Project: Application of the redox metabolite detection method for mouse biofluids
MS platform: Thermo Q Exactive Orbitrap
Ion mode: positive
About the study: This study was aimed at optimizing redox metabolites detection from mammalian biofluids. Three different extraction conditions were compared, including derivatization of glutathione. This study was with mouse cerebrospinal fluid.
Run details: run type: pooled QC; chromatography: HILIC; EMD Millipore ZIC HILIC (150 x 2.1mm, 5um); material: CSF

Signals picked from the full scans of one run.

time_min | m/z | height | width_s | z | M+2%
10.18 | 463.001 | 4.9e4 | 27 | - | -
10.18 | 228.018 | 4.7e4 | 40 | - | -
10.18 | 487.028 | 4.7e4 | 19 | - | -
10.18 | 215.016 | 4.4e4 | 17 | - | -
10.18 | 423.008 | 4.1e4 | 23 | - | -
10.18 | 126.103 | 4.1e4 | 42 | - | -
10.18 | 357.282 | 3.7e4 | 26 | - | -
10.18 | 272.007 | 3.5e4 | 38 | - | -
10.18 | 471.104 | 2.9e4 | 9 | - | -
10.18 | 153.091 | 2.8e4 | 31 | - | -
10.18 | 107.070 | 2.2e4 | 11 | - | -
10.18 | 211.200 | 2.2e4 | 9 | - | -
10.18 | 186.185 | 2.0e4 | 9 | - | -
10.21 | 385.022 | 1.0e5 | 31 | - | -
10.21 | 256.030 | 9.3e4 | 32 | - | -
10.21 | 320.108 | 9.0e4 | 15 | - | -
10.21 | 270.982 | 5.6e4 | 37 | - | -
10.21 | 148.025 | 4.7e4 | 104 | - | -
10.21 | 173.165 | 4.7e4 | 139 | - | -
10.21 | 366.108 | 4.2e4 | 13 | - | -
10.21 | 274.040 | 3.9e4 | 26 | - | -
10.21 | 332.045 | 3.7e4 | 23 | - | -
10.21 | 421.321 | 3.7e4 | 61 | - | -
10.21 | 166.064 | 3.5e4 | 11 | - | -
10.21 | 151.112 | 3.4e4 | 15 | - | -
10.21 | 166.065 | 3.4e4 | 9 | - | -
10.21 | 197.154 | 2.8e4 | 11 | - | -
10.25 | 358.980 | 7.3e4 | 42 | - | -
10.25 | 231.011 | 6.4e4 | 11 | - | -
10.25 | 275.087 | 6.2e4 | 17 | - | -
10.25 | 168.075 | 5.9e4 | 17 | - | -
10.25 | 176.067 | 5.3e4 | 13 | - | -
10.25 | 388.181 | 5.0e4 | 20 | - | -
10.25 | 381.079 | 4.5e4 | 15 | - | -
10.25 | 166.107 | 4.3e4 | 11 | - | -
10.25 | 428.084 | 4.1e4 | 13 | - | -
10.25 | 661.031 | 4.1e4 | 27 | - | -
10.25 | 230.140 | 3.7e4 | 9 | - | -
10.25 | 265.103 | 3.6e4 | 18 | - | -
10.25 | 447.023 | 3.6e4 | 17 | - | -
10.25 | 135.080 | 3.4e4 | 68 | - | -
10.25 | 278.087 | 3.3e4 | 15 | - | -
10.25 | 319.077 | 3.0e4 | 11 | - | -
10.25 | 112.039 | 3.0e4 | 20 | - | -
10.25 | 162.099 | 2.9e4 | 46 | - | -
10.25 | 364.979 | 2.7e4 | 11 | - | -
10.25 | 191.111 | 2.7e4 | 11 | - | -
10.25 | 493.407 | 2.6e4 | 13 | - | -
10.25 | 154.086 | 2.6e4 | 22 | - | -
10.25 | 262.103 | 2.5e4 | 11 | - | -
10.25 | 226.097 | 2.5e4 | 9 | - | -
10.25 | 220.182 | 2.3e4 | 13 | - | -
10.28 | 382.989 | 9.0e4 | 34 | - | -
10.28 | 175.083 | 4.5e4 | 15 | - | -
10.28 | 149.060 | 3.1e4 | 9 | - | -
10.28 | 168.123 | 2.7e4 | 9 | - | -
10.28 | 125.096 | 2.7e4 | 22 | - | -
10.28 | 546.463 | 2.7e4 | 13 | - | -
10.32 | 367.012 | 9.3e4 | 36 | - | -
10.32 | 209.003 | 7.4e4 | 18 | - | -
10.32 | 359.069 | 6.2e4 | 13 | - | -
10.32 | 213.048 | 5.1e4 | 20 | - | -
10.32 | 236.124 | 4.8e4 | 17 | - | -
10.32 | 179.064 | 3.5e4 | 31 | - | -
10.32 | 124.041 | 3.5e4 | 22 | - | -
10.32 | 643.020 | 2.9e4 | 9 | - | -
10.32 | 309.227 | 2.7e4 | 9 | - | -
10.36 | 448.290 | 7.6e4 | 136 | - | -
10.36 | 408.272 | 5.7e4 | 74 | - | -
10.36 | 460.269 | 5.3e4 | 71 | - | -
10.36 | 274.975 | 4.7e4 | 15 | - | -
10.36 | 415.211 | 4.5e4 | 24 | - | -
10.36 | 125.107 | 3.9e4 | 33 | - | -
10.36 | 340.267 | 3.9e4 | 15 | - | -
10.36 | 269.044 | 3.8e4 | 46 | - | -
10.36 | 285.200 | 3.8e4 | 39 | - | -
10.36 | 208.045 | 3.3e4 | 26 | - | -
10.36 | 240.096 | 3.3e4 | 11 | - | -
10.36 | 570.457 | 3.0e4 | 9 | - | -
10.36 | 169.122 | 3.0e4 | 13 | - | -
10.36 | 588.446 | 2.9e4 | 11 | - | -
10.36 | 158.118 | 2.9e4 | 9 | - | -
10.36 | 150.027 | 2.8e4 | 15 | - | -
10.36 | 452.010 | 2.7e4 | 11 | - | -
10.36 | 758.220 | 2.5e4 | 15 | - | -
10.36 | 185.117 | 2.5e4 | 9 | - | -
10.36 | 142.134 | 2.4e4 | 13 | - | -
10.39 | 235.092 | 5.0e4 | 9 | - | -
10.39 | 251.041 | 4.3e4 | 15 | - | -
10.39 | 117.102 | 3.5e4 | 88 | - | -
10.39 | 116.107 | 3.5e4 | 70 | - | -
10.39 | 280.104 | 3.1e4 | 24 | - | -
10.39 | 230.066 | 3.0e4 | 11 | - | -
10.39 | 178.035 | 2.9e4 | 15 | - | -
10.43 | 390.064 | 5.5e4 | 33 | - | -
10.43 | 278.012 | 4.8e4 | 15 | - | -
10.43 | 299.121 | 4.2e4 | 11 | - | -
10.43 | 389.080 | 3.6e4 | 9 | - | -
10.43 | 293.989 | 3.4e4 | 11 | - | -
10.43 | 222.112 | 2.8e4 | 11 | - | -
10.43 | 118.068 | 2.3e4 | 9 | - | -
10.43 | 137.046 | 2.1e4 | 15 | - | -
10.47 | 248.124 | 6.4e4 | 26 | - | -
10.47 | 436.991 | 4.2e4 | 13 | - | -
10.47 | 75.094 | 3.8e4 | 20 | - | -
10.47 | 185.165 | 3.5e4 | 20 | - | -
10.47 | 512.415 | 3.4e4 | 31 | - | -
10.47 | 230.140 | 3.3e4 | 22 | - | -
10.47 | 122.096 | 3.3e4 | 69 | - | -
10.47 | 250.000 | 2.9e4 | 9 | - | -
10.47 | 168.123 | 2.8e4 | 17 | - | -
10.47 | 138.091 | 2.8e4 | 13 | - | -
10.50 | 196.980 | 7.2e4 | 22 | - | -
10.50 | 140.118 | 3.5e4 | 31 | - | -
10.50 | 139.075 | 2.2e4 | 9 | - | -
10.54 | 222.982 | 1.0e5 | 17 | - | -
10.54 | 244.964 | 5.1e4 | 13 | - | -
10.54 | 293.084 | 3.9e4 | 13 | - | -
10.58 | 180.087 | 1.2e5 | 9 | - | -
10.58 | 164.103 | 1.1e5 | 9 | - | -
10.58 | 84.044 | 7.2e4 | 9 | - | -
10.58 | 350.071 | 6.7e4 | 31 | - | -
10.58 | 144.066 | 6.2e4 | 17 | - | -
10.58 | 82.014 | 6.2e4 | 556 | - | -
10.58 | 221.003 | 5.9e4 | 15 | - | -
10.58 | 250.051 | 4.9e4 | 26 | - | -
10.58 | 142.026 | 4.6e4 | 17 | - | -
10.58 | 143.081 | 4.3e4 | 9 | - | -
10.58 | 557.246 | 4.1e4 | 11 | - | -
10.58 | 332.061 | 4.0e4 | 20 | - | -
10.58 | 367.098 | 3.9e4 | 15 | - | -
10.58 | 570.457 | 3.7e4 | 31 | - | -
10.58 | 144.927 | 3.4e4 | 11 | - | -
10.58 | 368.082 | 3.4e4 | 15 | - | -
10.58 | 202.922 | 3.1e4 | 11 | - | -
10.58 | 127.087 | 3.1e4 | 11 | - | -
10.58 | 190.050 | 3.0e4 | 22 | - | -
10.58 | 289.273 | 2.8e4 | 9 | - | -
10.58 | 261.120 | 2.6e4 | 9 | - | -
10.58 | 96.957 | 2.1e4 | 9 | - | -
10.58 | 103.956 | 2.0e4 | 9 | - | -
10.61 | 166.097 | 3.6e4 | 59 | - | -
10.61 | 329.061 | 3.5e4 | 15 | - | -
10.61 | 164.008 | 3.5e4 | 11 | - | -
10.61 | 126.055 | 2.7e4 | 28 | - | -
10.65 | 139.018 | 1.1e5 | 92 | - | -
10.65 | 142.948 | 7.4e4 | 11 | - | -
10.65 | 122.006 | 3.1e4 | 11 | - | -
10.65 | 203.007 | 2.4e4 | 9 | - | -
10.69 | 492.405 | 9.1e4 | 138 | - | -
10.69 | 369.054 | 7.8e4 | 17 | - | -
10.69 | 74.098 | 7.0e4 | 22 | - | -
10.69 | 164.930 | 3.8e4 | 9 | - | -
10.69 | 335.073 | 3.3e4 | 9 | - | -
10.69 | 476.321 | 3.1e4 | 15 | - | -
10.69 | 150.027 | 2.9e4 | 22 | - | -
10.69 | 107.070 | 2.5e4 | 24 | - | -
10.69 | 142.086 | 2.3e4 | 17 | - | -
10.69 | 158.118 | 2.3e4 | 9 | - | -
10.69 | 124.112 | 2.2e4 | 9 | - | -
10.72 | 465.376 | 5.6e4 | 137 | - | -
10.72 | 200.164 | 5.3e4 | 127 | - | -
10.72 | 276.155 | 4.3e4 | 13 | - | -
10.72 | 372.951 | 3.7e4 | 15 | - | -
10.72 | 170.165 | 3.4e4 | 15 | - | -
10.72 | 285.200 | 3.3e4 | 50 | - | -
10.72 | 229.235 | 3.2e4 | 24 | - | -
10.72 | 520.436 | 3.0e4 | 15 | - | -
10.72 | 312.228 | 2.8e4 | 24 | - | -
10.72 | 223.064 | 2.7e4 | 13 | - | -
10.72 | 166.107 | 2.6e4 | 22 | - | -
10.72 | 522.281 | 2.3e4 | 11 | - | -
10.72 | 129.066 | 2.3e4 | 9 | - | -
10.72 | 278.269 | 2.3e4 | 9 | - | -
10.72 | 109.101 | 2.2e4 | 11 | - | -
10.72 | 422.337 | 2.0e4 | 9 | - | -
10.76 | 253.996 | 6.6e4 | 37 | - | -
10.76 | 472.339 | 4.0e4 | 31 | - | -
10.76 | 535.265 | 3.0e4 | 20 | - | -
10.76 | 222.112 | 2.6e4 | 17 | - | -
10.76 | 127.075 | 2.5e4 | 11 | - | -
10.76 | 332.005 | 2.2e4 | 11 | - | -
10.76 | 168.138 | 2.0e4 | 11 | - | -
10.80 | 253.103 | 7.6e4 | 28 | - | -
10.80 | 580.322 | 6.8e4 | 42 | - | -
10.80 | 596.937 | 3.7e4 | 17 | - | -
10.80 | 305.268 | 3.6e4 | 46 | - | -
10.80 | 362.211 | 3.1e4 | 24 | - | -
10.83 | 348.056 | 4.9e4 | 22 | - | -
10.83 | 260.076 | 4.0e4 | 17 | - | -
10.83 | 198.112 | 3.8e4 | 70 | - | -
10.83 | 275.087 | 3.7e4 | 24 | - | -
10.83 | 337.087 | 3.3e4 | 9 | - | -
10.83 | 350.957 | 2.4e4 | 9 | - | -
10.83 | 189.123 | 2.1e4 | 9 | - | -
10.83 | 127.112 | 1.9e4 | 9 | - | -
10.87 | 162.998 | 9.0e4 | 35 | - | -
10.87 | 200.040 | 7.7e4 | 26 | - | -
10.87 | 383.013 | 6.8e4 | 24 | - | -
10.87 | 165.051 | 6.2e4 | 33 | - | -
